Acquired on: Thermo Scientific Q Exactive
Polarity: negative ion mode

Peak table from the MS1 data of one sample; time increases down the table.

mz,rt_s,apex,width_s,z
193.035,821,4.3e4,7,-
272.108,822,3.6e5,11,-
242.098,822,1.6e5,20,-
127.051,822,1.1e5,13,-
168.028,822,8.2e4,9,-
159.023,822,7.8e4,40,-
472.207,822,7.1e4,20,-
227.065,822,6.9e4,10,-
309.068,822,5.2e4,7,-
287.086,822,4.3e4,7,-
320.047,823,3.0e5,40,-
128.035,823,2.9e5,13,1
102.056,823,1.9e5,10,-
74.004,823,9.4e4,10,-
74.988,823,4.1e4,14,-
321.061,825,4.0e4,13,-
245.075,826,4.2e5,16,1
104.069,826,1.7e5,13,-
462.114,826,1.7e5,7,-
272.086,826,4.6e4,9,-
75.029,826,4.5e4,70,-
273.070,826,4.5e4,9,-
290.119,828,2.9e5,14,-
197.567,828,6.3e4,9,-
100.004,828,6.1e4,91,-
389.126,828,5.6e4,17,-
267.057,828,5.3e4,14,-
261.040,828,4.3e4,13,-
484.096,828,3.8e4,7,-
189.013,829,3.7e5,14,-
186.038,829,3.4e5,16,-
262.024,829,1.1e5,13,-
208.020,829,8.2e4,13,-
96.969,829,7.9e4,74,-
415.141,829,7.8e4,16,-
144.028,829,7.5e4,13,-
242.080,829,6.6e4,6,-
238.950,829,5.6e4,17,-
162.019,829,3.9e4,108,-
201.906,829,3.8e4,14,-
237.953,831,4.0e5,17,-
92.975,831,2.5e5,105,-
316.116,831,1.6e5,9,-
279.000,831,7.7e4,39,-
161.994,831,6.1e4,13,-
105.032,831,5.1e4,17,-
243.953,831,5.0e4,10,-
322.174,831,4.3e4,13,-
196.904,832,1.7e5,20,-
214.048,832,1.1e5,7,-
173.957,832,5.4e4,31,-
238.951,832,5.2e4,11,-
174.934,832,5.2e4,14,-
231.060,833,3.8e5,13,1
116.889,833,1.4e5,11,-
194.820,833,1.1e5,16,-
202.003,833,1.0e5,14,-
458.192,833,9.5e4,11,-
471.085,833,7.1e4,9,-
159.993,833,6.7e4,13,-
268.041,833,5.4e4,13,-
253.042,833,4.7e4,10,-
246.047,833,4.5e4,13,-
186.026,833,4.5e4,11,-
313.063,833,4.0e4,7,-
132.923,835,2.7e5,16,-
285.001,835,1.9e5,18,-
203.023,835,1.9e5,33,-
234.958,835,1.5e5,18,-
350.860,835,1.1e5,11,-
237.956,835,7.4e4,17,-
248.973,835,6.6e4,144,-
290.894,835,6.0e4,14,-
117.919,835,5.3e4,26,-
238.957,835,4.0e4,16,-
116.921,836,2.6e5,18,-
223.984,836,2.5e5,4,-
218.942,836,2.3e5,17,-
100.933,836,2.2e5,20,-
274.880,836,1.6e5,10,-
176.895,836,1.4e5,17,-
270.889,836,1.3e5,9,-
100.926,836,1.2e5,27,-
193.911,836,1.1e5,23,-
113.926,836,1.1e5,18,-
177.903,836,1.1e5,13,-
200.945,836,9.9e4,13,-
238.000,836,9.7e4,4,-
97.931,836,7.1e4,18,-
158.009,836,4.9e4,11,-
316.890,836,4.0e4,11,-
299.971,836,3.9e4,10,-
88.988,838,2.8e5,14,-
116.888,838,1.7e5,17,-
94.972,838,9.3e4,96,-
117.056,838,6.3e4,148,-
112.937,838,5.6e4,13,-
352.824,838,4.3e4,8,-
134.844,839,9.9e4,18,-
98.924,839,7.8e4,7,-
98.987,839,6.5e4,7,-
116.043,839,4.4e4,73,-
100.960,839,4.0e4,6,-
276.842,840,3.9e5,7,-
143.915,840,3.7e5,13,-
314.877,840,2.8e5,10,-
254.894,840,2.7e5,7,-
330.842,840,2.7e5,8,-
176.917,840,2.0e5,7,-
118.942,840,2.0e5,13,-
178.963,840,1.8e5,13,-
292.895,840,1.7e5,8,-
254.949,840,1.6e5,10,-
180.883,840,1.5e5,7,-
236.883,840,1.5e5,7,-
198.883,840,1.4e5,8,-
274.863,840,1.3e5,7,-
261.838,840,1.3e5,7,-
218.905,840,1.3e5,10,-
178.950,840,1.1e5,10,-
177.888,840,1.1e5,6,-
176.933,840,9.2e4,7,-
227.830,840,8.4e4,11,-
434.826,840,7.4e4,7,-
198.919,840,7.2e4,6,-
450.791,840,6.7e4,7,-
171.910,840,6.6e4,10,-
412.844,840,6.6e4,7,-
134.945,840,6.3e4,6,-
314.865,840,6.2e4,7,-
198.927,840,5.8e4,6,-
181.878,840,5.6e4,6,-
316.872,840,5.6e4,6,-
470.897,840,5.2e4,6,-
318.149,840,5.0e4,14,-
112.040,840,5.0e4,90,-
256.852,840,4.7e4,7,-
185.118,840,4.6e4,95,-
187.905,840,3.9e4,13,-
336.859,842,2.8e5,10,-
198.881,842,2.0e5,10,-
175.937,842,1.6e5,8,-
103.040,842,1.4e5,80,-
156.927,842,1.1e5,8,-
138.890,842,7.2e4,27,-
180.890,842,6.1e4,6,-
456.808,842,6.0e4,8,-
251.867,842,5.4e4,7,-
409.001,842,4.9e4,7,-
144.915,842,4.6e4,17,-
130.059,842,4.0e4,28,-
318.827,843,2.2e5,6,-
317.828,843,1.7e5,6,-
314.829,843,1.7e5,6,-
238.891,843,1.3e5,10,-
85.999,843,1.3e5,101,-
322.829,843,8.9e4,6,-
492.879,843,6.9e4,8,-
283.043,843,4.9e4,10,-
318.866,843,3.7e4,16,-
270.925,845,3.5e5,4,-
320.827,845,3.1e5,6,-
217.854,845,3.0e5,6,-
77.015,845,2.2e5,13,-
166.014,845,2.1e5,33,-
451.116,845,2.0e5,9,-
292.837,845,1.6e5,4,-
254.910,845,1.3e5,6,-
253.914,845,1.2e5,6,-
173.009,845,1.1e5,7,-
319.828,845,1.1e5,6,-
316.827,845,1.0e5,6,-
372.808,845,9.6e4,4,-
312.972,845,8.6e4,4,-
348.903,845,5.1e4,8,-
350.172,845,4.7e4,11,-
129.019,845,3.8e4,27,-
218.942,846,3.6e5,6,-
240.871,846,3.5e5,6,-
118.927,846,3.4e5,28,-
274.879,846,2.7e5,6,-
196.904,846,2.6e5,6,-
232.883,846,2.4e5,6,-
237.871,846,2.2e5,6,-
133.014,846,2.2e5,16,-
238.870,846,2.1e5,6,-
234.872,846,1.9e5,6,-
176.895,846,1.6e5,6,-
285.001,846,1.6e5,6,-
234.958,846,1.5e5,7,-
159.894,846,1.5e5,16,-
242.873,846,1.0e5,6,-
239.871,846,9.5e4,6,-
161.894,846,9.5e4,11,-
352.833,846,7.0e4,9,-
97.931,846,6.2e4,10,-
175.025,846,6.0e4,6,-
132.030,846,5.7e4,7,-
219.942,846,5.0e4,17,-
162.893,848,2.6e5,13,-
